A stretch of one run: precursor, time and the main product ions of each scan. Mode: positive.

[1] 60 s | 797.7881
{"ms2": [[797.7897, 10000], [795.5566, 1059], [795.2982, 722], [794.7881, 633], [794.5386, 832], [794.2881, 1160], [783.5295, 1179], [781.5306, 678], [767.5125, 626], [723.4869, 1086], [709.4718, 643], [679.4584, 972], [665.4440, 1068], [621.4197, 848], [607.4025, 906], [563.3750, 952], [549.3582, 833], [505.3361, 657]]}

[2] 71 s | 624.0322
{"ms2": [[622.1272, 330], [622.0292, 10000], [558.0173, 414], [540.0071, 1157], [478.9926, 298], [477.9840, 620], [475.9965, 443], [455.9828, 429], [415.9727, 404], [413.9778, 325], [393.9684, 543], [371.9658, 295], [353.9572, 338], [351.9600, 338], [333.9437, 293], [331.9585, 316], [291.9383, 423], [289.9439, 280]]}

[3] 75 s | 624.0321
{"ms2": [[624.0273, 278], [622.0285, 10000], [558.0123, 501], [540.0072, 1310], [477.9942, 747], [475.9899, 512], [457.9861, 215], [455.9847, 483], [416.9742, 219], [415.9723, 428], [413.9765, 720], [393.9683, 403], [371.9742, 262], [354.9425, 250], [352.9450, 272], [351.9678, 415], [291.9422, 237], [289.9430, 526]]}

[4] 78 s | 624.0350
{"ms2": [[622.0292, 10000], [621.9582, 242], [558.0179, 819], [541.0095, 224], [540.0098, 1106], [477.9892, 511], [475.9937, 559], [457.9814, 262], [455.9855, 589], [435.9757, 268], [416.9429, 329], [415.9719, 278], [413.9762, 480], [393.9648, 591], [354.9336, 234], [353.9546, 250], [351.9645, 276], [291.9339, 214]]}

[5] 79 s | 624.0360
{"ms2": [[624.0308, 726], [622.0281, 10000], [559.0099, 327], [558.0147, 892], [540.0055, 1364], [478.9959, 317], [477.9934, 330], [475.9925, 384], [455.9849, 862], [415.9680, 384], [413.9751, 475], [393.9690, 544], [329.9576, 357], [290.9241, 378], [289.9444, 375], [287.9484, 311], [223.9641, 381], [186.9651, 308]]}

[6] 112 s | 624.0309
{"ms2": [[624.0312, 316], [622.0296, 10000], [558.0178, 432], [540.0038, 1351], [477.9868, 639], [475.9925, 575], [455.9949, 255], [415.9773, 218], [413.9710, 591], [393.9689, 446], [353.9606, 247], [351.9588, 320], [333.9499, 276], [329.9572, 291], [289.9430, 417], [269.9371, 268], [247.9324, 284], [196.9680, 247]]}

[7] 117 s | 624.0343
{"ms2": [[622.1190, 583], [622.0298, 10000], [558.0161, 786], [540.0066, 1152], [477.9889, 736], [455.9814, 397], [413.9720, 800], [411.9806, 360], [393.9730, 740], [391.9710, 334], [371.9676, 360], [351.9603, 395], [333.9464, 296], [331.9548, 418], [329.9578, 411], [311.9434, 336], [285.9509, 299], [247.9376, 348]]}

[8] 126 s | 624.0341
{"ms2": [[624.0351, 475], [622.0294, 10000], [621.7767, 205], [558.0103, 480], [541.0025, 294], [540.0041, 1552], [477.9895, 393], [475.9950, 341], [455.9856, 331], [415.9745, 525], [413.9788, 397], [393.9721, 285], [373.9691, 227], [351.9581, 285], [331.9550, 221], [329.9552, 368], [269.9346, 291], [125.9922, 221]]}

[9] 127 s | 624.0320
{"ms2": [[624.0261, 464], [622.0309, 10000], [558.0162, 812], [540.9998, 464], [540.0045, 1465], [477.9887, 613], [475.9906, 781], [457.9892, 462], [455.9839, 324], [415.9707, 383], [413.9786, 539], [411.9895, 355], [393.9734, 672], [331.9557, 460], [329.9586, 259], [291.9396, 287], [289.9091, 259], [204.9733, 250]]}

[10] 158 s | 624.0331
{"ms2": [[624.0275, 257], [622.1068, 383], [622.0287, 10000], [558.0166, 341], [540.0031, 1223], [477.9920, 473], [475.9923, 1039], [457.9863, 280], [455.9884, 425], [411.9820, 307], [393.9725, 377], [391.9733, 250], [351.9635, 280], [331.9521, 305], [290.9212, 341], [289.9410, 269], [204.9727, 253], [186.9602, 246]]}

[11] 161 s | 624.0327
{"ms2": [[624.0283, 210], [622.0272, 10000], [558.0089, 362], [541.0065, 249], [540.0709, 241], [540.0040, 1394], [477.9875, 980], [476.9980, 202], [475.9889, 760], [457.9853, 280], [455.9924, 390], [393.9690, 713], [352.9662, 238], [351.9586, 207], [331.9542, 335], [289.9433, 367], [267.9408, 215]]}

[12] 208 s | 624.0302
{"ms2": [[624.0258, 263], [622.0289, 10000], [558.0178, 554], [540.0051, 1444], [477.9925, 343], [475.9900, 534], [455.9815, 534], [415.9695, 291], [395.9684, 296], [393.9685, 756], [351.9587, 376], [331.9502, 526], [292.9179, 296], [248.9792, 224], [248.9139, 227], [247.9290, 247], [245.9353, 309], [186.9697, 289]]}

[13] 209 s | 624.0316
{"ms2": [[622.0286, 10000], [558.0165, 619], [541.0097, 349], [540.0085, 2054], [477.9921, 622], [475.9906, 878], [457.9741, 375], [455.9865, 910], [415.9728, 478], [413.9811, 862], [393.9696, 558], [351.9591, 375], [309.9479, 385], [290.9240, 359], [289.9446, 510], [269.9357, 436], [245.9368, 356], [164.9586, 381]]}

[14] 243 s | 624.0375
{"ms2": [[624.0343, 420], [622.0283, 10000], [558.0134, 767], [541.0060, 403], [540.0050, 667], [477.9898, 756], [475.9923, 718], [455.9861, 580], [415.9718, 944], [395.9636, 385], [393.9655, 1801], [351.9617, 392], [349.9695, 434], [333.9478, 368], [331.9503, 784], [329.9484, 364], [267.9375, 552], [125.9904, 604]]}

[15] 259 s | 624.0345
{"ms2": [[624.0284, 370], [622.0289, 10000], [558.0150, 625], [540.0071, 1268], [477.9854, 1170], [475.9959, 616], [455.9869, 625], [415.9730, 344], [413.9731, 580], [411.9783, 427], [393.9721, 314], [373.9603, 332], [351.9584, 518], [331.9517, 500], [329.9588, 335], [289.9414, 418], [287.9504, 504], [270.9195, 314]]}

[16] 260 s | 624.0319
{"ms2": [[624.0312, 485], [622.0274, 10000], [558.0119, 587], [541.0038, 470], [540.0054, 1759], [478.9890, 355], [477.9910, 771], [475.9991, 732], [455.9908, 485], [435.9842, 286], [415.9691, 795], [413.9740, 593], [351.9593, 400], [349.9589, 343], [333.9531, 334], [331.9530, 301], [288.9367, 370], [274.9362, 400]]}

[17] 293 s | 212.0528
{"ms2": [[212.0525, 10000], [109.0099, 2112]]}

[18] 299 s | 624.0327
{"ms2": [[624.0341, 482], [622.0287, 10000], [558.0168, 1036], [540.0048, 1379], [477.9932, 341], [475.9891, 833], [457.9930, 602], [455.9805, 637], [415.9729, 418], [413.9758, 495], [395.9755, 521], [393.9706, 479], [331.9529, 540], [291.9336, 338], [290.9307, 318], [289.9459, 296], [287.9471, 299], [269.9373, 360]]}

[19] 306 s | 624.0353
{"ms2": [[624.0320, 728], [622.0286, 10000], [558.0147, 737], [540.0075, 974], [477.9893, 1169], [475.9900, 367], [457.9816, 461], [413.9718, 357], [393.9699, 903], [334.9395, 354], [331.9514, 507], [311.9482, 393], [290.9312, 334], [288.9926, 442], [269.9329, 270], [267.9377, 273], [207.9872, 357], [125.9913, 383]]}

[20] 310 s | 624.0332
{"ms2": [[624.0331, 290], [622.0297, 10000], [558.0142, 765], [540.0021, 1210], [477.9875, 523], [475.9910, 375], [457.9809, 299], [455.9879, 837], [415.9713, 741], [413.9747, 687], [393.9704, 405], [353.9566, 372], [351.9585, 266], [331.9549, 729], [292.9191, 387], [290.9276, 396], [289.9412, 484], [244.9239, 372]]}

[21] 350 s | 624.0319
{"ms2": [[622.0285, 10000], [558.0139, 743], [540.0031, 1244], [477.9881, 520], [475.9890, 583], [455.9853, 917], [415.9713, 343], [413.9777, 520], [393.9691, 880], [373.9676, 313], [352.9427, 403], [351.9595, 443], [333.9508, 570], [331.9541, 320], [310.9370, 424], [289.9452, 313], [288.9319, 320], [247.9290, 330]]}

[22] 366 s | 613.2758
{"ms2": [[337.1025, 975], [336.1275, 1917], [335.1245, 10000], [302.1506, 378], [301.1416, 1858]]}

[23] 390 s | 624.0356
{"ms2": [[624.0331, 909], [622.1073, 516], [622.0291, 10000], [558.0211, 867], [540.0040, 1713], [477.9917, 791], [457.0016, 584], [455.9880, 512], [413.9704, 474], [411.9818, 440], [405.2431, 423], [395.9621, 427], [393.9689, 981], [351.9589, 609], [349.9706, 558], [347.1987, 563], [331.9523, 1125], [292.9289, 419]]}

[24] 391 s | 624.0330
{"ms2": [[624.0301, 729], [622.0280, 10000], [558.0206, 1007], [540.0086, 933], [478.9883, 414], [477.9881, 569], [477.0013, 606], [475.9976, 778], [455.9895, 581], [413.9754, 856], [411.9754, 401], [393.9704, 483], [351.9643, 475], [347.1920, 364], [331.9503, 598], [329.9503, 344], [287.9481, 417], [268.9965, 336]]}

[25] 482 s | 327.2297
{"ms2": [[327.2306, 10000]]}

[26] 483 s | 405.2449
{"ms2": [[405.2444, 813], [391.3424, 493], [346.2437, 842], [345.2395, 3206], [329.2331, 435], [328.2326, 3049], [327.2293, 10000], [149.1286, 523], [101.0019, 1249]]}

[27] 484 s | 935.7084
{"ms2": [[633.4760, 616], [632.4721, 2500], [631.4710, 5054], [368.2551, 232], [346.2442, 787], [345.2392, 3044], [329.2337, 262], [328.2331, 2203], [327.2301, 10000]]}

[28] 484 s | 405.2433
{"ms2": [[391.3403, 509], [346.2429, 605], [345.2398, 2371], [329.2454, 740], [328.2349, 2927], [327.2838, 883], [327.2299, 10000], [101.0029, 939]]}

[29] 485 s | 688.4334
{"ms2": [[402.2043, 202], [386.1978, 339], [385.1967, 2754], [384.1936, 10000], [328.2325, 353], [327.2287, 1201], [272.0693, 297]]}

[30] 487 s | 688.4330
{"ms2": [[685.4628, 241], [425.2214, 275], [402.2057, 462], [386.1959, 498], [385.1957, 3047], [384.1925, 10000], [345.2376, 519], [328.2326, 381], [327.2288, 1614], [325.2700, 485], [325.2146, 356], [272.0650, 402], [232.0750, 249]]}

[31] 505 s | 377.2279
{"ms2": [[377.2259, 1287], [250.0852, 474], [232.0758, 471], [157.1408, 1046], [156.1382, 10000]]}

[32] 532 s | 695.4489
{"ms2": [[695.4498, 10000], [598.3818, 470], [597.3795, 408], [373.2333, 305], [372.2213, 1205], [371.2198, 5908], [348.2247, 1616], [347.2195, 5674], [339.1962, 591], [316.1946, 231], [315.1892, 426], [274.1492, 265], [273.1463, 1823], [249.1467, 1499], [184.1191, 235]]}

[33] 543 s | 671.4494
{"ms2": [[671.4485, 10000], [573.3760, 434], [349.2254, 397], [348.2227, 1936], [347.2196, 8599], [317.2077, 200], [316.1968, 211], [315.1938, 614], [250.1475, 252], [249.1454, 1589]]}

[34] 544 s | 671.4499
{"ms2": [[671.4491, 9468], [574.3689, 253], [573.3757, 310], [349.2279, 222], [348.2227, 2252], [347.2205, 10000], [316.1950, 240], [315.1913, 782], [297.1797, 218], [250.1485, 347], [249.1452, 3032]]}

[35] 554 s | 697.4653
{"ms2": [[697.4648, 10000], [665.4509, 591], [599.3996, 784], [375.2350, 753], [374.2340, 1077], [373.2343, 2744], [371.2201, 3159], [350.2384, 713], [349.2339, 1638], [348.2259, 556], [347.2162, 2179], [297.1876, 602], [291.2118, 516], [274.1514, 587], [273.1444, 1481], [219.1611, 526], [191.1258, 511], [161.1186, 607]]}

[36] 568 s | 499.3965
{"ms2": [[499.3976, 10000], [286.8987, 502], [268.1148, 733], [172.0970, 1096]]}

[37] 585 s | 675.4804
{"ms2": [[675.4788, 10000], [673.4696, 1130], [673.4092, 588], [593.3821, 435], [413.2708, 662], [351.2404, 876], [350.2409, 1691], [349.2342, 6797], [348.2201, 1056], [347.2224, 615], [317.2088, 749], [282.1290, 662], [268.1194, 501], [249.1460, 1685], [175.1385, 815], [137.1068, 768]]}

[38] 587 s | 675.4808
{"ms2": [[675.4822, 8672], [673.4630, 1715], [651.4255, 628], [607.4026, 712], [575.3953, 718], [433.2848, 386], [351.2444, 537], [350.2374, 1758], [349.2349, 10000], [347.2202, 646], [287.3435, 399], [282.1729, 386], [277.2052, 381], [268.1205, 423], [249.1445, 2971], [229.1533, 435], [186.1277, 417]]}

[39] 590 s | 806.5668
{"ms2": [[769.5355, 706], [709.4602, 774], [665.4453, 712], [651.4249, 909], [621.4159, 878], [547.8563, 706], [505.3308, 860], [491.3203, 712], [438.6701, 811], [415.2785, 1007], [414.2701, 3335], [413.2648, 10000], [389.2577, 712], [215.1667, 737], [175.1310, 1345], [173.1186, 792], [161.1160, 983], [115.0753, 1621]]}

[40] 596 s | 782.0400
{"ms2": [[737.4964, 468], [723.4789, 501], [665.4448, 662], [651.4377, 508], [607.4029, 531], [496.3535, 491], [415.2674, 474], [414.2697, 1580], [413.2656, 5879], [395.3069, 738], [394.3002, 2932], [393.2987, 10000], [389.2500, 481], [302.2029, 471], [289.1934, 491], [233.1768, 648], [117.0905, 788], [115.0755, 782]]}

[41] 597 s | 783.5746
{"ms2": [[415.2738, 203], [414.2701, 1270], [413.2662, 4346], [395.3029, 281], [394.3014, 2305], [393.2976, 10000], [301.1422, 381]]}

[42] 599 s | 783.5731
{"ms2": [[679.4562, 281], [621.4153, 296], [505.3401, 343], [415.2709, 250], [414.2679, 1327], [413.2664, 5347], [394.3009, 2069], [393.2974, 10000], [301.1407, 662], [233.1784, 261], [201.1285, 342], [189.0144, 250], [175.1302, 582], [173.1158, 298], [161.1174, 410], [117.0904, 637], [115.0767, 242], [97.0632, 284]]}

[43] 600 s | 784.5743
{"ms2": [[781.5305, 451], [738.5119, 479], [665.4376, 472], [643.4587, 494], [621.4159, 527], [607.4030, 521], [549.3602, 488], [414.2673, 1965], [413.2652, 5483], [395.3012, 909], [394.2985, 2568], [393.2973, 10000], [219.1576, 578], [175.1324, 448], [173.1179, 624], [117.0904, 663], [115.0753, 1339], [103.0750, 542]]}

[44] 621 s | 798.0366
{"ms2": [[798.0388, 10000], [796.2971, 3347], [795.5542, 4879], [781.5218, 3064], [767.5099, 3699], [723.4933, 3291], [679.4626, 4360], [665.4477, 4317], [651.4283, 3192], [621.4147, 4506], [607.4036, 4614], [563.3732, 3371], [549.3580, 4144], [491.3189, 3909], [389.2497, 3056], [219.1605, 2775], [175.1334, 4543], [117.0913, 3273]]}

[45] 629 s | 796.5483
{"ms2": [[796.5461, 9746], [781.5251, 4807], [723.4842, 5151], [709.4663, 3960], [679.4561, 3970], [665.4429, 6079], [651.4299, 3960], [626.4106, 3232], [621.4207, 5103], [607.4053, 7085], [563.3754, 6396], [562.3687, 3606], [547.3568, 3369], [491.3205, 4888], [447.2944, 4622], [389.2504, 6245], [175.1336, 4138], [117.0907, 10000]]}

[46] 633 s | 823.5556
{"ms2": [[823.5541, 10000], [821.8124, 4009], [821.0757, 2693], [820.8212, 3937], [820.5825, 2773], [781.5308, 4214], [723.4904, 4886], [665.4438, 3790], [651.4295, 2842], [591.3815, 3069], [549.3601, 6137], [505.3328, 2802], [491.3198, 3021], [219.1583, 2999], [175.1337, 3649], [161.1165, 3390], [117.0911, 6411], [115.0756, 3970]]}

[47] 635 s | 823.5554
{"ms2": [[823.5583, 10000], [821.8202, 5459], [820.8279, 2630], [781.5253, 2924], [768.5196, 2370], [767.5114, 2511], [724.4935, 2821], [723.4848, 3210], [709.4684, 2511], [665.4390, 4008], [621.4217, 2933], [607.4035, 3493], [563.3746, 2409], [549.3614, 6123], [505.3356, 4056], [491.3244, 3185], [175.1321, 5571], [117.0920, 3487]]}

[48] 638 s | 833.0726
{"ms2": [[833.0734, 10000], [830.5864, 4612], [797.5283, 4221], [781.5287, 6582], [767.5139, 8320], [723.4861, 5571], [709.4710, 5278], [665.4451, 6528], [621.4178, 5293], [607.4050, 5181], [563.3798, 6567], [549.3580, 5015], [533.3461, 4417], [505.3321, 4875], [175.1334, 6138], [161.1176, 6377], [117.0921, 9956], [115.0752, 6475]]}

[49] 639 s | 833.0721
{"ms2": [[833.0777, 10000], [767.5115, 5415], [723.4856, 7599], [709.4684, 5352], [695.4532, 5884], [665.4398, 8286], [651.4332, 5493], [621.4191, 6087], [593.3885, 4961], [563.3759, 5899], [555.3582, 4229], [549.3607, 6039], [491.3155, 6320], [447.2946, 5352], [175.1335, 9910], [161.1160, 4898], [117.0921, 7366], [115.0759, 6007]]}

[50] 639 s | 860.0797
{"ms2": [[860.0807, 10000], [858.3400, 5514], [858.1074, 3083], [857.8574, 3943], [857.5983, 4385], [857.3510, 5944], [825.5504, 3572], [781.5234, 2982], [767.5119, 3113], [709.4689, 3623], [621.4201, 2862], [619.4034, 3123], [607.4038, 3142], [593.3863, 3623], [233.1739, 4524], [175.1315, 4212], [161.1179, 3444], [117.0913, 3003]]}

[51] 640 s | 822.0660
{"ms2": [[822.0665, 10000], [781.5261, 5112], [767.5125, 4425], [737.5046, 4158], [723.4864, 4993], [709.4728, 4788], [665.4445, 9407], [621.4183, 6059], [607.4011, 7000], [563.3746, 4449], [549.3589, 4305], [505.3337, 5815], [447.2916, 4631], [389.2535, 5431], [233.1744, 4305], [173.1171, 5282], [117.0913, 9831], [115.0762, 5177]]}

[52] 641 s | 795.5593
{"ms2": [[795.5579, 9927], [782.5336, 3855], [781.5286, 4023], [767.5190, 4338], [723.4888, 3999], [709.4652, 5083], [679.4620, 5229], [665.4444, 10000], [621.4182, 5918], [607.3978, 5420], [563.3730, 8867], [549.3629, 5073], [505.3371, 5156], [447.2932, 5205], [389.2502, 4011], [233.1743, 3904], [175.1341, 6880], [117.0921, 6890]]}

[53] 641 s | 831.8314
{"ms2": [[831.8318, 9170], [828.0807, 7178], [767.5124, 5479], [723.4864, 6626], [709.4673, 6689], [665.4462, 7451], [621.4145, 6050], [607.3995, 10000], [563.3826, 8896], [549.3613, 7153], [491.3181, 6113], [389.2499, 6436], [233.1750, 6880], [175.1333, 7832], [173.1164, 5522], [161.1183, 6538], [117.0906, 8091], [115.0736, 6626]]}

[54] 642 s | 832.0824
{"ms2": [[832.0842, 8743], [825.5483, 6380], [781.5356, 5871], [767.5084, 7193], [679.4610, 7532], [665.4406, 10000], [651.4257, 6251], [621.4127, 6912], [607.4014, 7444], [593.3873, 6298], [563.3704, 8719], [549.3622, 9444], [179.1155, 7404], [175.1336, 5468], [161.1176, 5743], [157.1024, 6082], [117.0914, 8404], [115.0747, 8573]]}

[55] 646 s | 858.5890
{"ms2": [[858.5887, 10000], [825.5588, 3771], [811.5451, 4142], [781.5258, 5393], [767.5115, 3307], [723.4813, 3337], [665.4435, 3923], [651.4268, 4003], [607.4032, 5885], [563.3738, 4003], [549.3610, 5563], [505.3317, 4152], [433.2784, 3870], [173.1182, 3882], [161.1192, 3910], [117.0912, 7158], [115.0751, 3718], [101.0584, 3771]]}

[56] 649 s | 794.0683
{"ms2": [[792.5486, 6294], [781.5319, 7402], [737.4994, 5405], [723.4838, 10000], [709.4667, 5200], [679.4621, 7974], [665.4435, 8604], [621.4231, 7227], [607.4018, 5752], [563.3779, 6104], [549.3647, 7847], [505.3322, 5723], [504.3279, 5674], [233.1736, 5244], [175.1326, 9097], [161.1167, 9492], [117.0910, 8877], [115.0746, 6958]]}

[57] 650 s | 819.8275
{"ms2": [[767.5141, 5103], [723.4860, 6953], [709.4673, 5923], [679.4638, 8105], [665.4427, 8828], [651.4275, 5884], [621.4176, 5259], [607.4028, 10000], [563.3742, 6548], [549.3579, 7646], [518.3361, 5200], [505.3342, 6963], [491.3175, 5088], [447.2911, 7339], [233.1728, 5894], [161.1172, 6416], [117.0905, 5605], [115.0759, 6865]]}

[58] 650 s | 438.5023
{"ms2": [[438.5026, 10000], [392.3847, 975]]}

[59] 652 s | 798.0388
{"ms2": [[798.0411, 10000], [796.3041, 3913], [795.5562, 4460], [795.3170, 2108], [781.5313, 2608], [767.5151, 2029], [723.4836, 2437], [680.4645, 1822], [679.4594, 2924], [665.4484, 3321], [621.4230, 3105], [607.4037, 2933], [563.3823, 2549], [549.3592, 2559], [505.3370, 2394], [433.2802, 2133], [175.1324, 2924], [117.0910, 2933]]}

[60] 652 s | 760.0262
{"ms2": [[760.0304, 6521], [737.5074, 4860], [724.4867, 3711], [723.4893, 5889], [680.4651, 4592], [679.4577, 8406], [665.4475, 7473], [621.4212, 10000], [607.4075, 5507], [563.3782, 4244], [549.3626, 4409], [505.3348, 5558], [491.3176, 5558], [447.2914, 6291], [389.2512, 4427], [186.1241, 3760], [175.1346, 5242], [117.0915, 5772]]}

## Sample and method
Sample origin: Cyanobacteria
Acquired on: maXis
Title: Cyanobacteria Plate 32 33 34
